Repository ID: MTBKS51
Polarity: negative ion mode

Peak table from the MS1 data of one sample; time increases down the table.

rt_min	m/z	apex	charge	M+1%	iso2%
11.15	201.802	9.1e0	-	-	-
11.15	138.875	7.9e0	-	-	-
11.15	122.890	7.1e0	-	-	-
11.15	337.201	7.1e0	-	-	-
11.16	162.981	1.1e1	-	-	-
11.17	146.895	6.3e0	-	-	-
11.19	162.838	5.1e1	-	-	-
11.19	173.872	8.1e0	-	-	-
11.20	134.992	7.7e0	-	-	-
11.21	137.006	3.3e1	-	-	-
11.21	177.840	6.2e0	-	-	-
11.24	134.892	2.7e1	-	-	-
11.24	141.872	1.7e1	-	-	-
11.25	160.841	6.0e1	-	-	-
11.25	115.921	4.3e1	-	-	-
11.25	137.009	3.2e1	-	-	-
11.25	405.275	1.1e1	-	-	-
11.25	138.869	9.8e0	-	-	-
11.26	136.872	1.4e1	-	-	-
11.26	118.990	7.9e0	-	-	-
11.26	172.830	5.0e1	-	-	-
11.26	100.931	2.7e1	-	-	-
11.26	103.924	7.0e0	-	-	-
11.27	168.835	4.3e1	-	-	-
11.27	180.859	8.6e0	-	-	-
11.28	297.154	2.4e1	-	-	-
11.28	117.930	1.7e1	-	-	-
11.28	183.017	1.1e1	-	-	-
11.29	266.147	1.6e1	-	-	-
11.29	405.254	1.2e1	-	-	-
11.29	143.866	1.1e1	-	-	-
11.31	308.754	6.1e0	-	-	-
11.31	141.868	1.4e1	-	-	-
11.31	134.987	8.1e0	-	-	-
11.32	102.949	1.7e1	-	-	-
11.32	179.842	1.0e1	-	-	-
11.33	137.006	3.2e1	-	-	-
11.34	138.876	1.5e1	-	-	-
11.34	206.972	1.1e1	-	-	-
11.34	103.915	8.1e0	-	-	-
11.35	504.311	7.0e0	-	-	-
11.36	172.833	5.3e1	-	-	-
11.37	134.893	2.3e1	-	-	-
11.37	136.872	1.8e1	-	-	-
11.37	201.798	9.1e0	-	-	-
11.38	141.870	1.6e1	-	-	-
11.39	199.804	4.7e1	-	-	-
11.40	127.871	2.9e1	-	-	-
11.40	114.931	1.3e1	-	-	-
11.40	162.983	1.0e1	-	-	-
11.41	183.013	1.2e1	-	-	-
11.42	174.829	3.8e1	-	-	-
11.42	170.831	6.0e1	-	-	-
11.42	172.829	5.0e1	-	-	-
11.42	379.214	8.1e0	-	-	-
11.43	101.935	7.1e0	-	-	-
11.44	145.929	6.8e0	-	-	-
11.46	125.873	3.7e1	-	-	-
11.46	102.945	1.7e1	-	-	-
11.46	118.933	7.8e0	-	-	-
11.46	182.859	7.1e0	-	-	-
11.47	178.862	1.1e1	-	-	-
11.47	229.011	6.7e0	-	-	-
11.48	137.008	4.1e1	-	-	-
11.48	504.301	1.1e1	-	-	-
11.48	297.740	7.1e0	-	-	-
11.49	174.827	2.4e1	-	-	-
11.49	208.816	1.0e1	-	-	-
11.49	177.849	1.0e1	-	-	-
11.49	143.868	1.0e1	-	-	-
11.50	183.008	1.4e1	-	-	-
11.51	297.156	2.5e1	-	-	-
11.52	172.833	5.8e1	-	-	-
11.53	162.839	5.8e1	-	-	-
11.53	127.874	2.5e1	-	-	-
11.53	163.869	9.1e0	-	-	-
11.53	114.938	9.1e0	-	-	-
11.53	122.894	8.5e0	-	-	-
11.53	146.932	6.1e0	-	-	-
11.53	160.838	6.0e1	-	-	-
11.53	162.982	1.3e1	-	-	-
11.53	134.870	1.1e1	-	-	-
11.54	134.990	1.1e1	-	-	-
11.55	172.830	5.2e1	-	-	-
11.55	178.978	1.1e1	-	-	-
11.57	199.803	3.8e1	-	-	-
11.60	100.931	1.8e1	-	-	-
11.60	199.849	1.3e1	-	-	-
11.62	195.809	5.8e1	-	-	-
11.62	134.985	1.0e1	-	-	-
11.62	201.805	6.6e0	-	-	-
11.62	118.992	6.1e0	-	-	-
11.63	102.949	1.1e1	-	-	-
11.63	103.922	8.1e0	-	-	-
11.64	122.892	9.0e0	-	-	-
11.64	164.837	1.8e1	-	-	-
11.66	163.866	1.0e1	-	-	-
11.67	170.834	6.5e1	-	-	-
11.67	195.812	6.2e1	-	-	-
11.67	199.807	3.7e1	-	-	-
11.67	141.866	1.5e1	-	-	-
11.68	162.842	3.9e1	-	-	-
11.68	505.255	3.5e1	-	-	-
11.68	162.981	1.2e1	-	-	-
11.68	201.801	8.1e0	-	-	-
11.70	174.829	3.1e1	-	-	-
11.70	504.314	6.1e0	-	-	-
11.70	168.837	4.8e1	-	-	-
11.73	102.948	1.7e1	-	-	-
11.73	267.147	9.1e0	-	-	-
11.73	112.981	9.1e0	-	-	-
11.75	177.845	1.0e1	-	-	-
11.75	172.833	5.5e1	-	-	-
11.75	153.872	1.4e1	-	-	-
11.75	157.864	1.1e1	-	-	-
11.75	114.932	8.1e0	-	-	-
11.75	125.926	7.1e0	-	-	-
11.76	103.921	8.4e0	-	-	-
11.77	127.869	2.5e1	-	-	-
11.77	125.926	7.1e0	-	-	-
11.78	138.862	9.2e0	-	-	-
11.79	125.873	3.0e1	-	-	-
11.79	100.930	2.3e1	-	-	-
11.79	138.875	1.6e1	-	-	-
11.79	164.831	1.6e1	-	-	-
11.79	183.012	1.5e1	-	-	-
11.79	143.869	1.0e1	-	-	-
11.80	162.984	1.0e1	-	-	-
11.81	134.897	2.3e1	-	-	-
11.81	155.865	6.5e0	-	-	-
11.83	174.832	2.7e1	-	-	-
11.83	117.926	2.0e1	-	-	-
11.83	146.934	8.9e0	-	-	-
11.83	163.865	8.1e0	-	-	-
11.83	179.841	6.8e0	-	-	-
11.84	160.841	5.7e1	-	-	-
11.84	311.164	1.4e1	-	-	-
11.85	170.834	7.1e1	-	-	-
11.85	122.896	8.1e0	-	-	-
11.86	485.282	2.2e1	-	-	-
11.86	114.930	9.4e0	-	-	-
11.86	178.979	1.2e1	-	-	-
11.87	201.806	1.6e1	-	-	-
11.87	114.936	1.1e1	-	-	-
11.87	157.865	8.7e0	-	-	-
11.88	160.842	5.9e1	-	-	-
11.88	117.930	1.6e1	-	-	-
11.88	326.761	8.1e0	-	-	-
11.90	168.835	4.3e1	-	-	-
11.91	125.870	2.7e1	-	-	-
11.92	485.273	2.0e1	-	-	-
11.93	313.096	1.3e1	-	-	-
11.94	199.806	3.9e1	-	-	-
11.94	138.862	1.0e1	-	-	-
11.95	112.978	6.3e0	-	-	-
11.96	207.831	8.1e0	-	-	-
11.96	208.820	6.5e0	-	-	-
11.97	102.946	1.3e1	-	-	-
11.98	172.830	6.0e1	-	-	-
11.98	164.836	1.9e1	-	-	-
11.98	200.848	7.1e0	-	-	-
11.99	168.835	5.4e1	-	-	-
11.99	136.875	2.2e1	-	-	-
11.99	162.979	1.4e1	-	-	-
12.00	100.932	2.4e1	-	-	-
12.01	265.149	1.4e1	-	-	-
12.02	199.803	3.5e1	-	-	-
12.02	102.947	1.1e1	-	-	-
12.02	129.872	7.1e0	-	-	-
12.03	134.887	3.3e1	-	-	-
12.04	137.008	3.6e1	-	-	-
12.04	125.874	3.5e1	-	-	-
12.04	174.825	3.3e1	-	-	-
12.05	195.811	6.3e1	-	-	-
12.06	102.951	1.0e1	-	-	-
12.08	485.289	2.5e1	-	-	-
12.08	405.256	1.8e1	-	-	-
12.08	199.853	1.2e1	-	-	-
12.10	118.994	7.5e0	-	-	-
12.11	117.928	1.9e1	-	-	-
12.12	311.168	1.7e1	-	-	-
12.13	197.808	6.5e1	-	-	-
12.13	134.980	6.8e0	-	-	-
12.14	141.867	1.2e1	-	-	-
12.16	265.147	1.4e1	-	-	-
12.16	143.861	1.1e1	-	-	-
12.16	153.869	7.1e0	-	-	-
12.17	199.803	2.8e1	-	-	-
12.17	127.872	2.3e1	-	-	-
12.17	313.102	1.9e1	-	-	-
12.18	112.984	1.1e1	-	-	-
12.18	183.012	9.1e0	-	-	-
12.19	180.857	1.2e1	-	-	-
12.20	445.238	2.7e1	-	-	-
12.20	134.898	2.3e1	-	-	-
12.20	201.807	7.1e0	-	-	-
12.21	102.944	1.4e1	-	-	-
12.23	103.914	9.4e0	-	-	-
12.23	162.979	8.1e0	-	-	-
12.24	100.930	2.7e1	-	-	-
12.24	179.839	1.0e1	-	-	-
12.24	325.180	6.1e0	-	-	-
12.24	162.837	4.7e1	-	-	-
12.25	176.829	1.4e1	-	-	-
12.26	127.868	2.0e1	-	-	-
12.26	297.249	6.1e0	-	-	-
12.27	195.812	6.0e1	-	-	-
12.27	134.895	3.0e1	-	-	-
12.27	164.837	2.1e1	-	-	-
12.28	485.286	3.4e1	1	32	-
12.28	127.872	1.5e1	-	-	-
12.28	102.949	1.1e1	-	-	-
12.28	157.859	7.1e0	-	-	-
12.29	199.858	9.1e0	-	-	-
12.30	183.015	1.2e1	-	-	-
12.30	199.804	3.5e1	-	-	-
12.30	138.870	1.6e1	-	-	-
12.30	263.158	8.1e0	-	-	-
12.31	445.239	4.3e1	-	-	-
12.31	137.010	2.9e1	-	-	-
12.31	117.928	1.8e1	-	-	-
12.31	180.864	1.3e1	-	-	-
12.33	134.890	3.8e1	-	-	-
12.33	201.804	1.0e1	-	-	-
12.34	162.982	1.2e1	-	-	-
12.34	141.865	1.1e1	-	-	-
12.35	127.872	1.7e1	-	-	-
12.35	140.869	7.1e0	-	-	-
12.35	101.938	7.0e0	-	-	-
12.35	117.927	2.2e1	-	-	-
12.35	540.332	1.3e1	-	-	-
12.35	208.826	7.1e0	-	-	-
12.36	197.810	6.6e1	-	-	-
12.36	129.868	6.1e0	-	-	-
12.37	199.800	3.0e1	-	-	-
12.37	405.262	2.1e1	-	-	-
12.37	316.734	9.1e0	-	-	-
12.38	172.833	6.3e1	-	-	-
12.40	125.875	2.4e1	-	-	-
12.40	277.215	1.2e1	-	-	-
12.40	201.797	1.0e1	-	-	-
12.41	486.274	1.1e1	-	-	-
12.41	312.167	9.1e0	-	-	-
12.41	165.863	6.1e0	-	-	-
12.42	162.841	5.2e1	-	-	-
12.42	143.862	1.0e1	-	-	-
12.42	325.179	9.1e0	-	-	-
12.43	183.013	1.3e1	-	-	-
12.44	197.805	5.2e1	-	-	-
12.45	485.276	3.8e1	-	-	-
12.46	100.927	2.3e1	-	-	-
12.48	197.809	6.2e1	-	-	-
12.49	161.861	1.1e1	-	-	-
12.49	101.934	7.2e0	-	-	-
12.51	172.831	6.3e1	-	-	-
12.51	445.234	5.4e1	-	-	-
12.51	114.937	1.5e1	-	-	-
12.52	137.008	3.3e1	-	-	-
12.52	199.806	3.1e1	-	-	-
12.52	313.099	1.7e1	-	-	-
12.52	162.980	7.1e0	-	-	-
12.53	311.164	5.1e1	-	-	-
12.53	161.871	9.1e0	-	-	-
12.53	207.834	6.9e0	-	-	-
12.54	138.870	2.1e1	-	-	-
12.54	486.279	1.8e1	-	-	-
12.54	163.868	1.1e1	-	-	-
12.54	112.988	7.1e0	-	-	-
12.55	195.809	4.8e1	-	-	-
12.55	118.996	8.1e0	-	-	-
12.56	127.870	2.0e1	-	-	-
12.57	168.837	5.5e1	-	-	-
12.57	311.172	5.3e1	-	-	-
12.57	100.932	2.3e1	-	-	-
12.58	134.987	8.5e0	-	-	-
12.58	201.800	7.1e0	-	-	-
12.59	162.976	8.1e0	-	-	-
12.60	113.921	6.1e0	-	-	-
12.61	164.842	1.4e1	-	-	-
12.61	101.936	7.1e0	-	-	-
12.62	219.844	9.1e0	-	-	-
12.63	172.833	7.0e1	-	-	-
12.63	485.283	5.7e1	-	-	-
12.63	325.182	1.3e1	-	-	-
12.63	127.872	1.9e1	-	-	-
12.63	320.731	8.1e0	-	-	-
12.64	162.838	4.2e1	-	-	-
12.64	174.831	3.4e1	-	-	-
12.64	164.839	1.9e1	-	-	-
12.64	159.867	1.0e1	-	-	-
12.65	100.930	2.4e1	-	-	-
12.65	313.094	1.3e1	-	-	-
12.65	141.866	9.1e0	-	-	-
12.66	195.813	5.0e1	-	-	-
12.67	445.227	4.0e1	-	-	-
12.67	513.972	1.1e1	-	-	-
12.69	309.168	1.7e1	-	-	-
12.70	446.243	1.5e1	-	-	-
12.72	199.804	3.4e1	-	-	-
12.72	183.008	1.0e1	-	-	-
12.72	153.863	7.1e0	-	-	-
12.73	405.263	2.1e1	-	-	-
12.74	112.984	8.1e0	-	-	-
12.74	136.885	2.5e1	-	-	-
12.74	309.172	2.3e1	-	-	-
12.74	180.870	1.2e1	-	-	-
12.76	174.827	3.5e1	-	-	-
12.78	117.926	1.8e1	-	-	-
12.78	114.933	1.2e1	-	-	-
12.79	125.872	2.1e1	-	-	-
12.79	127.871	1.6e1	-	-	-
12.79	446.243	1.0e1	-	-	-
12.79	312.171	1.9e1	-	-	-
12.80	164.833	1.2e1	-	-	-
12.81	195.811	4.4e1	-	-	-
12.81	321.208	7.0e0	-	-	-
12.83	176.830	1.4e1	-	-	-
12.83	306.771	6.1e0	-	-	-
12.84	161.873	8.1e0	-	-	-
12.84	326.739	6.1e0	-	-	-
12.85	117.930	2.3e1	-	-	-
12.86	311.167	5.9e1	-	-	-
12.86	445.228	3.7e1	-	-	-
12.86	486.280	2.7e1	-	-	-
12.86	114.936	9.4e0	-	-	-
12.87	405.270	1.9e1	-	-	-
12.87	182.856	1.1e1	-	-	-
12.87	162.987	7.1e0	-	-	-
12.89	481.253	2.0e1	-	-	-
12.90	174.830	4.4e1	-	-	-
12.90	118.927	1.0e1	-	-	-
12.90	299.259	1.8e1	-	-	-
12.90	178.864	9.4e0	-	-	-
12.91	127.871	1.0e1	-	-	-
12.92	117.927	2.4e1	-	-	-
12.92	180.866	1.3e1	-	-	-
12.93	208.824	1.2e1	-	-	-
12.94	263.163	4.9e1	-	-	-
12.94	299.250	2.0e1	-	-	-
12.95	168.836	6.3e1	-	-	-
12.95	405.264	1.9e1	-	-	-
12.96	199.804	2.8e1	-	-	-
12.96	134.994	6.8e0	-	-	-
12.97	164.837	1.3e1	-	-	-
12.98	176.830	1.6e1	-	-	-
12.99	195.808	4.2e1	-	-	-
12.99	134.892	3.6e1	-	-	-
12.99	164.835	1.2e1	-	-	-
13.00	309.168	2.5e1	-	-	-
13.01	197.808	5.8e1	-	-	-
13.01	140.870	9.1e0	-	-	-
13.01	114.934	1.3e1	-	-	-
13.01	159.872	1.2e1	-	-	-
13.03	138.876	1.7e1	-	-	-
13.03	314.732	1.1e1	-	-	-
13.03	118.992	1.0e1	-	-	-
13.04	134.896	4.1e1	-	-	-
13.05	183.010	1.3e1	-	-	-
13.05	134.990	7.2e0	-	-	-
13.06	405.270	2.3e1	-	-	-
13.08	137.010	2.9e1	-	-	-
13.09	320.718	8.1e0	-	-	-
13.10	299.257	2.9e1	-	-	-
13.10	125.872	1.3e1	-	-	-
13.10	218.813	6.1e0	-	-	-
13.11	195.813	3.8e1	-	-	-
13.12	134.889	3.9e1	-	-	-
13.12	164.833	1.6e1	-	-	-
13.12	162.839	4.1e1	-	-	-
13.13	112.983	1.2e1	-	-	-
13.14	180.867	1.4e1	-	-	-
13.15	195.810	3.8e1	-	-	-
13.15	320.709	7.1e0	-	-	-
13.17	160.840	3.3e1	-	-	-
13.17	496.673	6.1e0	-	-	-
13.18	127.869	9.1e0	-	-	-
13.19	118.905	8.1e0	-	-	-
13.20	162.842	3.3e1	-	-	-
13.20	405.268	2.4e1	-	-	-
13.20	481.251	1.6e1	-	-	-
13.21	467.327	8.1e0	-	-	-
13.21	101.926	7.1e0	-	-	-
13.22	137.007	3.0e1	-	-	-
13.23	320.726	9.2e0	-	-	-
13.23	405.274	2.5e1	-	-	-
13.23	153.873	6.6e0	-	-	-
13.25	197.809	4.8e1	-	-	-
13.25	160.841	3.0e1	-	-	-
13.25	102.943	1.5e1	-	-	-
13.25	138.869	1.4e1	-	-	-
13.25	182.857	1.2e1	-	-	-
13.26	118.896	6.1e0	-	-	-
13.28	136.870	2.3e1	-	-	-
13.28	199.803	2.0e1	-	-	-
13.28	325.183	1.6e1	-	-	-
13.28	102.922	8.1e0	-	-	-
13.28	140.861	7.1e0	-	-	-
13.28	457.792	7.1e0	-	-	-
13.28	405.267	2.1e1	-	-	-
13.29	318.729	1.3e1	-	-	-
